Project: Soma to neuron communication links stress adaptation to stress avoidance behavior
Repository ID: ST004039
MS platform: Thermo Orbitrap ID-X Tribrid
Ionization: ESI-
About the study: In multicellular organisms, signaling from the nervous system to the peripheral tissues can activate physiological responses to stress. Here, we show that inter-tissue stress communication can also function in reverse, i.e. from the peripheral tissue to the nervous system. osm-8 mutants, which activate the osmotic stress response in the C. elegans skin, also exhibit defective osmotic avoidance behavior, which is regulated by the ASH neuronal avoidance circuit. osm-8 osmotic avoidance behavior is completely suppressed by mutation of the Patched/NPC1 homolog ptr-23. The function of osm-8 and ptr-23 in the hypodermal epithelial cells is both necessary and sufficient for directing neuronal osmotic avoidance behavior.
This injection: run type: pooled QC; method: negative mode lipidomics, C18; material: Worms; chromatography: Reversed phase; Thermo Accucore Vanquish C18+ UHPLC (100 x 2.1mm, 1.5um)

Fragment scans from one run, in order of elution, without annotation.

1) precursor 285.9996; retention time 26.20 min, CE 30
(59.014 100)
(121.030 16)
(122.033 20)
(201.981 14)

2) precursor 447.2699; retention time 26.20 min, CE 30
(59.014 36)
(110.065 25)
(112.033 21)
(118.969 39)
(119.948 49)
(141.017 71)
(283.264 100)
(365.268 73)

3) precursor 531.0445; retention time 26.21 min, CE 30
(75.884 20)
(97.058 21)
(121.029 32)
(141.017 53)
(203.032 100)

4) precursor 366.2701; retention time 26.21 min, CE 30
(70.953 12)
(111.041 13)
(119.947 96)
(121.029 100)
(203.033 55)
(284.266 58)
(308.969 19)

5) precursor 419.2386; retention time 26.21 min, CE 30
(59.014 100)
(61.988 55)
(79.985 34)
(141.017 66)
(255.234 61)
(337.238 74)
(409.009 31)

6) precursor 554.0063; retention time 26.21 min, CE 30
(61.988 31)
(143.991 100)
(203.332 16)
(205.137 15)
(211.570 16)

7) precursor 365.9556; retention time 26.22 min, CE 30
(59.014 7)
(61.988 7)
(119.947 31)
(236.200 5)
(283.264 100)
(284.268 21)
(305.984 6)

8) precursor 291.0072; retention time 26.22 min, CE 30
(59.014 13)
(61.988 100)
(78.027 5)
(103.072 5)
(127.002 15)
(141.018 13)
(184.955 6)

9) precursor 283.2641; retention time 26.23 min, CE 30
(118.969 1)
(283.264 100)

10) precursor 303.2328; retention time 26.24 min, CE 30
(59.014 100)
(100.934 50)
(137.160 32)
(303.231 68)

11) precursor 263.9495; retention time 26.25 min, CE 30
(50.970 100)
(67.617 94)
(81.951 80)
(104.769 83)
(160.685 80)
(205.217 86)
(233.722 84)

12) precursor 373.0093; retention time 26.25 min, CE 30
(59.014 71)
(61.988 100)
(127.001 90)
(141.017 67)
(143.992 32)
(191.079 22)
(231.293 24)

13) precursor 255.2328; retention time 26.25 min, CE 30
(173.046 1)
(255.233 100)

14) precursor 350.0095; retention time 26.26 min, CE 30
(59.014 100)
(61.988 30)
(121.030 92)
(140.068 22)

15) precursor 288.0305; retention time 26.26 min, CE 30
(59.014 100)
(185.963 4)
(203.973 11)
(227.973 16)

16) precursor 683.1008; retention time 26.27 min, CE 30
(121.304 100)
(187.524 92)

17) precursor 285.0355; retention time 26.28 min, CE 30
(59.014 19)
(121.029 100)
(141.017 5)
(142.177 4)
(182.223 4)
(203.032 31)

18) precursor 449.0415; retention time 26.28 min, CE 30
(59.014 16)
(121.029 66)
(141.017 38)
(203.033 100)
(264.721 11)
(265.264 12)

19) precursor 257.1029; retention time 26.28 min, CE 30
(133.925 72)
(257.103 100)

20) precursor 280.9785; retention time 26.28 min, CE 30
(116.972 100)
(148.147 13)

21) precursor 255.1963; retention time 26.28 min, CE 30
(152.009 51)
(173.046 100)
(204.114 57)

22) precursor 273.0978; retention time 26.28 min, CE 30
(59.014 63)
(162.889 41)
(213.076 100)
(238.858 49)
(273.101 65)

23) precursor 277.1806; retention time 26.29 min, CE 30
(51.030 16)
(142.967 18)
(217.110 27)
(277.183 100)

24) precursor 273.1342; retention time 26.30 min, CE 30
(59.014 38)
(87.008 23)
(118.063 20)
(213.077 53)
(273.133 100)

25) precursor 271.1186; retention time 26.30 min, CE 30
(67.335 25)
(94.709 27)
(271.121 100)

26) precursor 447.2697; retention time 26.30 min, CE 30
(55.966 27)
(59.014 50)
(61.988 30)
(100.933 44)
(117.095 29)
(118.969 43)
(119.946 37)
(141.017 41)
(223.216 25)
(283.266 100)
(328.714 27)
(365.266 75)
(437.392 28)

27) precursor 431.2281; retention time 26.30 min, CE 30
(59.014 100)
(62.041 43)
(143.071 51)
(176.098 43)
(199.097 54)
(329.862 47)
(331.757 50)
(376.904 48)

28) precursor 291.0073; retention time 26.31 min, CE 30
(59.014 72)
(61.988 65)
(127.001 100)
(141.017 68)
(167.014 15)
(194.782 15)

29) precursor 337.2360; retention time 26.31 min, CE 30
(59.014 25)
(116.846 16)
(138.132 14)
(173.046 16)
(238.290 17)
(247.889 14)
(255.200 21)
(255.232 100)

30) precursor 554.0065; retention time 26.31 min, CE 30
(61.988 23)
(143.991 100)
(324.130 13)
(388.813 10)

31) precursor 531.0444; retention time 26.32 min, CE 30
(61.988 14)
(121.030 37)
(141.017 47)
(203.033 100)
(425.289 13)

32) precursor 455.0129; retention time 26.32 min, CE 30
(59.014 22)
(61.989 16)
(66.057 13)
(127.001 82)
(141.017 100)
(209.005 19)

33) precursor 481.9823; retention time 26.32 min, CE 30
(59.014 13)
(61.988 15)
(141.017 47)
(235.974 100)
(398.332 8)

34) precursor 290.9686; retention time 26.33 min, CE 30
(59.014 54)
(61.988 44)
(66.004 12)
(127.001 100)
(141.017 67)
(202.137 13)
(213.946 15)

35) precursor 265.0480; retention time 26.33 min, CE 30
(54.737 44)
(69.488 43)
(121.030 100)

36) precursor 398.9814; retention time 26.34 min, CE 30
(52.998 16)
(59.014 81)
(141.018 48)
(154.900 19)
(234.975 100)
(235.975 32)
(250.015 19)

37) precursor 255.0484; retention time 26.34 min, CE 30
(64.078 28)
(173.045 100)
(173.062 39)
(188.105 31)

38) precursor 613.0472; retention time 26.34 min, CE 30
(100.933 13)
(121.029 22)
(141.017 46)
(203.032 100)
(441.503 13)

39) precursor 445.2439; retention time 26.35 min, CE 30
(59.014 68)
(100.933 35)
(108.035 20)
(116.972 100)
(118.862 19)
(158.975 29)
(321.351 20)
(445.239 36)

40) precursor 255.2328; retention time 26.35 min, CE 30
(173.045 4)
(255.233 100)

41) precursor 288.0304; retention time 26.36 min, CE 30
(59.014 100)
(185.964 5)
(203.973 11)
(227.973 16)
(228.981 5)

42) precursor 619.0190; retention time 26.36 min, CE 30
(79.942 13)
(85.943 15)
(100.934 37)
(127.001 66)
(141.016 100)
(158.975 20)
(190.943 15)
(209.004 17)
(462.771 16)
(573.583 18)

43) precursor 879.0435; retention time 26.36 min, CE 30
(103.874 5)
(141.017 100)
(223.020 29)
(225.189 5)
(305.022 39)
(387.028 10)
(428.166 5)
(853.861 5)

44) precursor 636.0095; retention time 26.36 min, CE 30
(100.934 32)
(141.017 21)
(143.991 100)
(263.943 13)

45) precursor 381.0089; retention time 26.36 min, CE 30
(54.026 8)
(68.806 8)
(97.339 8)
(101.763 8)
(103.775 9)
(217.003 100)
(218.999 10)

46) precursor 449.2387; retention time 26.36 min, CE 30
(59.014 23)
(121.029 58)
(141.017 33)
(203.033 100)
(298.236 15)
(333.160 16)

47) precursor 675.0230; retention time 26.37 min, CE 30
(100.934 6)
(101.003 7)
(141.017 100)
(143.060 4)
(158.975 10)
(183.005 55)
(223.021 12)
(251.317 4)
(265.008 86)
(265.040 6)
(347.011 53)

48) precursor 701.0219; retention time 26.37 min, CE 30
(100.934 34)
(127.001 49)
(141.017 100)
(209.004 24)
(619.109 23)

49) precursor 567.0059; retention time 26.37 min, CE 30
(141.017 100)
(157.012 59)
(179.170 8)
(223.020 18)
(425.184 8)
(443.851 10)

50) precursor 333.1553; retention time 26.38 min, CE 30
(57.035 34)
(57.943 33)
(59.014 100)
(87.009 67)
(196.060 33)
(333.153 72)

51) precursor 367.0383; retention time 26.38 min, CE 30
(91.319 23)
(97.530 19)
(121.029 100)
(121.065 19)
(203.033 82)

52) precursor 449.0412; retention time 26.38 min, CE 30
(59.014 95)
(99.046 64)
(113.061 64)
(121.029 100)
(169.863 43)
(203.033 95)
(369.263 47)

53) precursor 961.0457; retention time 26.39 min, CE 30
(141.017 100)
(256.684 58)
(596.552 56)
(660.005 64)

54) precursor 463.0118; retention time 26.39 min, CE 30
(53.417 19)
(53.810 18)
(66.751 20)
(113.061 23)
(217.003 100)

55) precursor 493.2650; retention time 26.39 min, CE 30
(61.988 41)
(113.060 62)
(126.139 31)
(145.052 35)
(246.983 100)
(328.985 52)

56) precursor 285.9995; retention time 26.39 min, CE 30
(50.927 98)
(104.757 90)
(127.550 100)
(161.680 94)

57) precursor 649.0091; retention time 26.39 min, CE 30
(75.925 16)
(94.872 16)
(100.934 53)
(141.017 100)
(157.012 38)
(158.976 40)
(161.979 17)

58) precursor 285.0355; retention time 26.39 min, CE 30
(59.014 53)
(102.992 19)
(121.029 100)
(203.031 20)

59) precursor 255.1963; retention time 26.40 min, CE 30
(172.958 44)
(173.045 46)
(255.199 100)

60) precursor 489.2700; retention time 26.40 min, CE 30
(59.014 100)
(100.934 72)
(124.911 70)
(144.922 80)
(158.976 99)
(239.085 67)
(381.958 71)

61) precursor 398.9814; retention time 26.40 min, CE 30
(59.014 100)
(109.081 26)
(141.017 30)
(154.997 34)
(163.024 26)
(236.970 36)

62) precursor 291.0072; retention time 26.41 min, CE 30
(59.014 69)
(96.941 26)
(112.089 24)
(127.002 100)
(141.016 29)

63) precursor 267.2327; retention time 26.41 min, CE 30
(106.648 7)
(126.661 7)
(134.095 6)
(148.619 6)
(241.343 8)
(267.233 100)
